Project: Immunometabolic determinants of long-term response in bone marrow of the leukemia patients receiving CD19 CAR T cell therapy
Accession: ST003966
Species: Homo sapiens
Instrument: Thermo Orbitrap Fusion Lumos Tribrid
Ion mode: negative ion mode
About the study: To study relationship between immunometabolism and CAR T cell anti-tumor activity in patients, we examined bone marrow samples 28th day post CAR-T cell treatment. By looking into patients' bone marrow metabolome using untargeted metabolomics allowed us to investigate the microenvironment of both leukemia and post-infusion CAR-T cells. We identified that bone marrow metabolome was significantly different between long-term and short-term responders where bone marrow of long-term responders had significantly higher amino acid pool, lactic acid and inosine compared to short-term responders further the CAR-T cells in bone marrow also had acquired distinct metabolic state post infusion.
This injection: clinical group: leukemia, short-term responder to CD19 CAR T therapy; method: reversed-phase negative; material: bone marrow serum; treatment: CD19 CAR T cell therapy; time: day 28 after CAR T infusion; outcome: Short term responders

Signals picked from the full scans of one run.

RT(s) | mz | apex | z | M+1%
2 | 486.766 | 1.3e6 | - | -
2 | 562.727 | 9.8e5 | 1 | 21
2 | 599.717 | 7.5e5 | 1 | 21
2 | 708.658 | 6.6e5 | 1 | 38
2 | 414.802 | 4.3e5 | - | -
2 | 466.817 | 4.2e5 | - | -
2 | 488.766 | 2.9e5 | - | -
2 | 780.588 | 2.8e5 | - | -
2 | 620.712 | 2.6e5 | - | -
2 | 560.732 | 2.5e5 | - | -
2 | 623.710 | 2.4e5 | - | -
2 | 376.851 | 2.1e5 | - | -
2 | 621.711 | 2.0e5 | - | -
2 | 654.679 | 1.9e5 | - | -
3 | 123.946 | 1.1e6 | - | -
3 | 404.846 | 7.1e5 | - | -
3 | 320.887 | 5.5e5 | - | -
3 | 415.801 | 3.4e5 | - | -
3 | 342.871 | 3.3e5 | - | -
3 | 318.868 | 3.3e5 | - | -
3 | 408.823 | 3.2e5 | - | -
3 | 472.834 | 2.9e5 | - | -
3 | 343.870 | 2.7e5 | - | -
3 | 618.765 | 2.5e5 | - | -
3 | 472.761 | 2.5e5 | 1 | 25
3 | 561.731 | 2.3e5 | - | -
3 | 597.722 | 2.2e5 | - | -
3 | 270.866 | 2.0e5 | - | -
4 | 326.830 | 1.2e6 | - | -
4 | 258.916 | 5.1e5 | - | -
4 | 105.936 | 4.9e5 | - | -
4 | 328.828 | 3.6e5 | - | -
4 | 348.844 | 2.3e5 | - | -
4 | 412.854 | 2.1e5 | - | -
4 | 464.798 | 2.0e5 | - | -
4 | 102.934 | 2.1e5 | - | -
5 | 192.929 | 3.3e5 | - | -
5 | 466.795 | 3.2e5 | - | -
5 | 607.725 | 2.5e5 | - | -
5 | 667.705 | 2.2e5 | - | -
6 | 420.790 | 2.5e5 | - | -
6 | 601.718 | 2.4e5 | - | -
7 | 521.774 | 6.2e5 | - | -
7 | 305.861 | 4.7e5 | - | -
7 | 182.897 | 3.5e5 | - | -
7 | 451.791 | 2.9e5 | - | -
7 | 180.900 | 1.1e6 | - | -
7 | 132.868 | 1.0e6 | - | -
7 | 134.865 | 8.9e5 | - | -
7 | 136.910 | 7.1e5 | - | -
7 | 461.795 | 4.9e5 | - | -
7 | 290.854 | 4.3e5 | 1 | 14
7 | 455.787 | 3.6e5 | - | -
7 | 146.923 | 3.4e5 | - | -
7 | 136.863 | 3.1e5 | - | -
7 | 494.790 | 2.7e5 | 1 | 28
7 | 170.871 | 2.3e5 | - | -
7 | 138.907 | 2.3e5 | - | -
7 | 385.833 | 2.2e5 | - | -
7 | 346.866 | 2.2e5 | - | -
9 | 263.866 | 2.3e5 | - | -
10 | 375.843 | 4.5e5 | - | -
10 | 297.827 | 3.2e5 | - | -
12 | 498.784 | 9.5e5 | - | -
12 | 496.789 | 1.9e5 | - | -
13 | 180.974 | 5.3e5 | - | -
15 | 178.978 | 4.4e5 | - | -
15 | 500.784 | 2.6e5 | - | -
16 | 469.781 | 3.8e5 | 1 | 16
16 | 209.927 | 4.2e5 | - | -
16 | 285.909 | 4.1e5 | - | -
16 | 309.857 | 3.9e5 | - | -
16 | 407.782 | 3.2e5 | - | -
16 | 162.894 | 2.8e5 | - | -
16 | 163.941 | 2.7e5 | - | -
16 | 216.854 | 2.6e5 | - | -
16 | 160.893 | 2.1e5 | - | -
17 | 233.931 | 6.4e5 | 1 | 5
17 | 118.927 | 3.4e5 | - | -
17 | 197.903 | 2.7e5 | - | -
17 | 190.888 | 2.0e5 | - | -
22 | 356.831 | 3.4e5 | - | -
22 | 239.903 | 1.2e6 | - | -
23 | 101.941 | 6.6e5 | - | -
23 | 236.929 | 4.6e5 | - | -
23 | 378.779 | 3.1e5 | - | -
23 | 353.856 | 2.1e5 | - | -
24 | 117.929 | 1.3e6 | - | -
25 | 129.936 | 8.8e5 | - | -
25 | 163.897 | 2.1e5 | - | -
26 | 173.926 | 6.4e5 | - | -
26 | 311.834 | 2.0e5 | - | -
26 | 329.839 | 1.9e5 | - | -
28 | 261.851 | 1.1e6 | - | -
28 | 135.902 | 4.8e5 | - | -
28 | 420.842 | 4.8e5 | - | -
28 | 227.894 | 4.6e5 | - | -
28 | 350.858 | 2.8e5 | - | -
28 | 342.825 | 2.1e5 | - | -
28 | 229.874 | 2.5e5 | - | -
29 | 224.861 | 5.2e5 | - | -
29 | 315.864 | 1.1e6 | 1 | 10
29 | 199.936 | 4.4e5 | - | -
29 | 125.873 | 2.7e5 | - | -
30 | 170.942 | 1.2e6 | - | -
30 | 118.927 | 3.4e5 | - | -
30 | 215.868 | 7.3e5 | - | -
30 | 134.895 | 4.3e5 | - | -
30 | 205.840 | 4.1e5 | - | -
30 | 217.866 | 4.0e5 | - | -
31 | 100.934 | 9.4e5 | - | -
31 | 114.934 | 5.0e5 | - | -
31 | 119.908 | 2.7e5 | - | -
34 | 144.924 | 8.2e5 | - | -
35 | 383.852 | 3.3e5 | - | -
36 | 129.056 | 2.3e5 | - | -
39 | 172.937 | 1.1e6 | - | -
39 | 196.941 | 7.1e5 | - | -
39 | 114.952 | 6.5e5 | - | -
39 | 206.973 | 6.0e5 | - | -
39 | 200.933 | 5.1e5 | - | -
39 | 188.908 | 2.9e5 | - | -
39 | 202.913 | 2.7e5 | - | -
41 | 197.940 | 6.9e5 | 1 | 7
45 | 248.919 | 4.3e5 | - | -
45 | 207.837 | 4.0e5 | - | -
45 | 278.874 | 2.3e5 | - | -
46 | 154.947 | 2.5e5 | - | -
47 | 142.947 | 3.7e5 | - | -
48 | 482.812 | 4.3e5 | - | -
48 | 369.861 | 2.1e5 | - | -
48 | 275.906 | 6.7e5 | - | -
48 | 320.887 | 6.1e5 | - | -
48 | 445.822 | 3.6e5 | - | -
48 | 312.917 | 3.5e5 | - | -
48 | 391.809 | 1.9e5 | - | -
49 | 164.927 | 1.1e6 | - | -
49 | 322.887 | 3.9e5 | - | -
49 | 450.845 | 3.3e5 | - | -
49 | 575.780 | 2.8e5 | - | -
49 | 121.044 | 2.5e5 | - | -
49 | 280.905 | 2.3e5 | - | -
49 | 296.882 | 2.2e5 | - | -
49 | 200.881 | 2.2e5 | - | -
49 | 230.909 | 2.1e5 | - | -
49 | 612.770 | 2.0e5 | - | -
49 | 148.950 | 2.0e5 | - | -
49 | 152.117 | 1.9e5 | - | -
50 | 551.800 | 1.2e6 | - | -
50 | 330.839 | 8.6e5 | 1 | 14
50 | 291.884 | 6.7e5 | - | -
50 | 665.781 | 5.7e5 | - | -
50 | 174.963 | 2.3e5 | - | -
50 | 798.744 | 2.2e5 | - | -
50 | 562.811 | 2.1e5 | - | -
50 | 554.801 | 2.0e5 | - | -
50 | 130.984 | 9.8e5 | - | -
50 | 405.864 | 8.1e5 | 1 | 20
50 | 460.797 | 5.1e5 | - | -
50 | 668.788 | 4.0e5 | - | -
50 | 795.738 | 3.3e5 | 1 | 30
50 | 424.843 | 3.0e5 | - | -
50 | 314.862 | 2.6e5 | - | -
50 | 590.755 | 2.3e5 | - | -
50 | 327.898 | 2.2e5 | - | -
51 | 458.853 | 1.3e6 | 1 | 15
51 | 308.907 | 9.9e5 | - | -
51 | 535.822 | 7.9e5 | 1 | 23
51 | 438.865 | 7.4e5 | - | -
51 | 718.769 | 4.7e5 | 1 | 20
51 | 442.875 | 4.6e5 | 1 | 30
51 | 572.833 | 4.5e5 | 1 | 29
51 | 408.872 | 3.8e5 | - | -
51 | 495.843 | 3.8e5 | - | -
51 | 522.852 | 3.4e5 | 1 | 28
51 | 422.888 | 3.3e5 | 1 | 23
51 | 444.820 | 3.2e5 | - | -
51 | 698.782 | 2.6e5 | - | -
51 | 326.899 | 2.2e5 | - | -
51 | 621.820 | 2.0e5 | 2 | 40
52 | 532.875 | 1.4e6 | 1 | 33
52 | 246.886 | 1.3e6 | - | -
52 | 588.811 | 9.5e5 | 1 | 19
52 | 681.758 | 8.3e5 | - | -
52 | 824.745 | 7.3e5 | 1 | 18
52 | 808.768 | 7.0e5 | 1 | 36
52 | 662.833 | 5.3e5 | 1 | 36
52 | 278.907 | 5.3e5 | - | -
52 | 568.823 | 4.9e5 | - | -
52 | 538.829 | 4.6e5 | - | -
52 | 652.811 | 3.8e5 | - | -
52 | 452.845 | 3.6e5 | - | -
52 | 792.790 | 3.6e5 | 1 | 35
52 | 166.924 | 3.2e5 | - | -
52 | 702.791 | 2.7e5 | 1 | 37
52 | 432.853 | 2.5e5 | - | -
52 | 552.846 | 2.5e5 | - | -
52 | 811.715 | 2.4e5 | - | -
52 | 392.895 | 2.4e5 | - | -
52 | 582.802 | 2.1e5 | - | -
52 | 556.841 | 2.0e5 | - | -
52 | 178.949 | 9.3e5 | - | -
52 | 762.775 | 8.0e5 | - | -
52 | 294.885 | 6.7e5 | - | -
52 | 746.798 | 6.3e5 | 1 | 30
52 | 218.982 | 3.7e5 | - | -
52 | 302.896 | 3.2e5 | - | -
52 | 292.929 | 2.8e5 | - | -
52 | 348.940 | 2.7e5 | - | -
52 | 130.966 | 2.1e5 | - | -
53 | 130.984 | 1.1e6 | 1 | 13
53 | 619.787 | 7.1e5 | - | -
53 | 489.829 | 6.7e5 | - | -
53 | 526.840 | 5.2e5 | - | -
53 | 470.904 | 4.8e5 | 1 | 36
53 | 603.810 | 4.2e5 | - | -
53 | 473.851 | 3.8e5 | - | -
53 | 656.800 | 3.6e5 | - | -
53 | 606.817 | 3.3e5 | - | -
53 | 398.826 | 2.7e5 | - | -
53 | 590.839 | 2.6e5 | - | -
53 | 476.859 | 2.5e5 | - | -
53 | 506.852 | 2.4e5 | - | -
53 | 636.812 | 2.2e5 | - | -
53 | 528.784 | 2.1e5 | - | -
53 | 376.894 | 2.1e5 | - | -
53 | 690.844 | 1.2e6 | - | -
53 | 396.882 | 6.9e5 | - | -
53 | 118.966 | 5.8e5 | - | -
53 | 433.872 | 5.5e5 | - | -
53 | 268.868 | 4.5e5 | - | -
53 | 359.871 | 3.6e5 | - | -
53 | 625.803 | 3.2e5 | - | -
53 | 116.921 | 2.4e5 | - | -
53 | 654.808 | 2.2e5 | - | -
53 | 300.901 | 2.2e5 | - | -
54 | 696.861 | 1.2e6 | - | -
54 | 334.911 | 1.1e6 | - | -
54 | 501.861 | 3.9e5 | - | -
54 | 569.848 | 2.4e5 | - | -
54 | 371.901 | 8.5e5 | - | -
54 | 439.889 | 7.3e5 | - | -
54 | 507.876 | 7.1e5 | - | -
54 | 394.891 | 7.0e5 | - | -
54 | 828.826 | 6.3e5 | 1 | 38
54 | 760.838 | 6.2e5 | - | -
54 | 402.899 | 6.1e5 | - | -
54 | 692.852 | 5.8e5 | - | -
54 | 462.880 | 5.6e5 | - | -
54 | 470.887 | 4.8e5 | - | -
54 | 719.358 | 3.7e5 | - | -
54 | 546.836 | 3.1e5 | - | -
54 | 342.873 | 3.1e5 | - | -
54 | 779.823 | 3.1e5 | - | -
54 | 804.816 | 2.8e5 | - | -
54 | 518.889 | 2.4e5 | - | -
55 | 990.806 | 1.4e6 | 1 | 38
55 | 666.843 | 1.3e6 | - | -
55 | 598.855 | 1.1e6 | - | -
55 | 820.837 | 1.1e6 | - | -
55 | 684.862 | 1.0e6 | - | -
55 | 770.866 | 1.0e6 | 1 | 30
55 | 888.824 | 9.3e5 | - | -
55 | 870.804 | 9.0e5 | - | -
55 | 530.867 | 8.9e5 | - | -
55 | 619.884 | 7.6e5 | - | -
55 | 838.853 | 6.8e5 | - | -
55 | 812.848 | 6.7e5 | - | -
55 | 661.865 | 6.4e5 | - | -
55 | 744.861 | 5.3e5 | - | -
55 | 938.792 | 5.1e5 | - | -
55 | 846.843 | 4.4e5 | - | -
55 | 575.864 | 4.3e5 | - | -
55 | 710.868 | 4.3e5 | - | -
55 | 643.851 | 4.2e5 | - | -
55 | 784.833 | 4.1e5 | - | -
55 | 896.812 | 4.0e5 | - | -
55 | 711.837 | 3.7e5 | - | -
55 | 821.339 | 3.5e5 | - | -
55 | 914.829 | 3.0e5 | - | -
55 | 410.861 | 3.0e5 | - | -
56 | 802.817 | 1.2e6 | - | -
56 | 1027.808 | 1.1e6 | - | -
56 | 1058.793 | 9.5e5 | 1 | 34
56 | 790.354 | 8.8e5 | 2 | 72
56 | 747.870 | 8.6e5 | 1 | 35
56 | 756.360 | 8.3e5 | 2 | 58
56 | 722.366 | 8.3e5 | - | -
56 | 967.808 | 8.1e5 | 1 | 40
56 | 1001.801 | 7.0e5 | - | -
56 | 926.328 | 6.9e5 | 2 | 79
56 | 1126.781 | 5.7e5 | - | -
56 | 805.825 | 5.2e5 | - | -
56 | 960.322 | 5.1e5 | - | -
56 | 798.341 | 4.5e5 | 2 | 83
56 | 873.812 | 4.4e5 | - | -
56 | 654.379 | 4.0e5 | - | -
56 | 855.332 | 3.9e5 | - | -
56 | 880.835 | 3.7e5 | - | -
56 | 856.832 | 3.6e5 | - | -
56 | 748.371 | 3.2e5 | 2 | 93
56 | 974.829 | 3.1e5 | - | -
56 | 993.814 | 1.3e6 | 1 | 37
56 | 959.820 | 1.3e6 | - | -
56 | 865.826 | 1.1e6 | 1 | 27
56 | 899.820 | 1.1e6 | 1 | 43
56 | 933.814 | 1.1e6 | - | -
56 | 695.858 | 1.0e6 | - | -
56 | 824.347 | 1.0e6 | 2 | 55
56 | 858.341 | 8.8e5 | 2 | 80
56 | 781.864 | 8.5e5 | 2 | 53
56 | 713.877 | 8.3e5 | - | -
56 | 178.299 | 8.0e5 | - | -
56 | 688.372 | 7.8e5 | 2 | 56
56 | 849.851 | 7.4e5 | - | -
56 | 1035.795 | 7.4e5 | 1 | 59
56 | 956.814 | 6.6e5 | - | -
56 | 1129.789 | 6.4e5 | - | -
56 | 1069.789 | 6.2e5 | - | -
56 | 883.845 | 6.1e5 | - | -
56 | 1095.795 | 6.1e5 | - | -
56 | 900.321 | 5.5e5 | 2 | 83
56 | 892.334 | 5.4e5 | 2 | 69
56 | 1163.781 | 5.2e5 | - | -
56 | 764.347 | 5.2e5 | - | -
56 | 832.335 | 5.0e5 | 2 | 124
56 | 866.328 | 5.0e5 | 2 | 60
56 | 951.832 | 4.5e5 | - | -
56 | 730.353 | 4.2e5 | 2 | 83
56 | 985.826 | 3.9e5 | - | -
56 | 850.352 | 3.8e5 | - | -
56 | 737.837 | 3.7e5 | - | -
56 | 941.799 | 3.7e5 | - | -
56 | 1137.776 | 3.4e5 | - | -
56 | 1171.768 | 3.4e5 | - | -
56 | 614.824 | 2.8e5 | - | -
56 | 1053.807 | 2.4e5 | - | -
56 | 1265.764 | 2.3e5 | - | -
57 | 1061.801 | 8.2e5 | 1 | 57
57 | 815.857 | 7.8e5 | - | -
57 | 674.983 | 6.2e5 | - | -
57 | 553.023 | 6.0e5 | - | -
57 | 917.839 | 5.4e5 | - | -
57 | 1103.783 | 5.2e5 | - | -
57 | 907.806 | 5.0e5 | - | -
57 | 1028.309 | 4.5e5 | - | -
57 | 679.882 | 4.2e5 | - | -
57 | 771.831 | 4.2e5 | - | -
57 | 994.316 | 4.0e5 | 2 | 122
57 | 839.818 | 3.9e5 | - | -
57 | 869.895 | 3.9e5 | - | -
57 | 946.933 | 3.0e5 | - | -
57 | 714.378 | 2.7e5 | - | -
57 | 847.808 | 1.9e5 | - | -
57 | 876.904 | 5.9e5 | - | -
57 | 1087.806 | 5.5e5 | - | -
57 | 1002.809 | 3.8e5 | - | -
57 | 471.020 | 3.6e5 | - | -
57 | 539.008 | 3.1e5 | - | -
58 | 878.823 | 1.1e6 | - | -
58 | 946.810 | 6.6e5 | - | -
58 | 824.974 | 6.6e5 | - | -
58 | 606.996 | 6.1e5 | - | -
58 | 742.970 | 6.1e5 | - | -
58 | 810.958 | 5.1e5 | - | -
58 | 1070.797 | 4.6e5 | - | -
58 | 960.948 | 4.2e5 | - | -
58 | 801.910 | 3.8e5 | - | -
58 | 878.944 | 3.7e5 | - | -
58 | 1370.751 | 3.7e5 | - | -
58 | 1138.785 | 3.6e5 | - | -
58 | 1178.122 | 3.4e5 | - | -
58 | 813.854 | 3.4e5 | - | -
58 | 881.841 | 3.0e5 | - | -
58 | 1082.786 | 2.4e5 | - | -
59 | 665.375 | 1.0e6 | 2 | 80
59 | 1208.772 | 1.0e6 | - | -
59 | 1234.778 | 9.5e5 | - | -
59 | 688.999 | 9.4e5 | - | -
59 | 621.011 | 8.9e5 | - | -
59 | 1110.135 | 7.3e5 | - | -
59 | 775.343 | 7.2e5 | 2 | 116
59 | 1019.485 | 6.5e5 | 3 | 94
59 | 842.910 | 6.3e5 | - | -
59 | 945.311 | 5.9e5 | - | -
59 | 1182.765 | 5.9e5 | 1 | 94
59 | 1284.746 | 5.7e5 | - | -
59 | 1042.483 | 5.7e5 | - | -
59 | 1047.292 | 5.3e5 | 2 | 138
59 | 892.961 | 5.1e5 | - | -
59 | 1149.273 | 4.8e5 | - | -
59 | 910.898 | 4.5e5 | - | -
59 | 1235.280 | 4.5e5 | - | -
59 | 246.945 | 4.2e5 | - | -
59 | 884.892 | 4.2e5 | - | -
59 | 1250.753 | 4.0e5 | - | -
59 | 903.890 | 3.9e5 | - | -
59 | 1155.793 | 3.8e5 | - | -
59 | 1277.260 | 3.8e5 | - | -
59 | 1014.799 | 3.5e5 | - | -
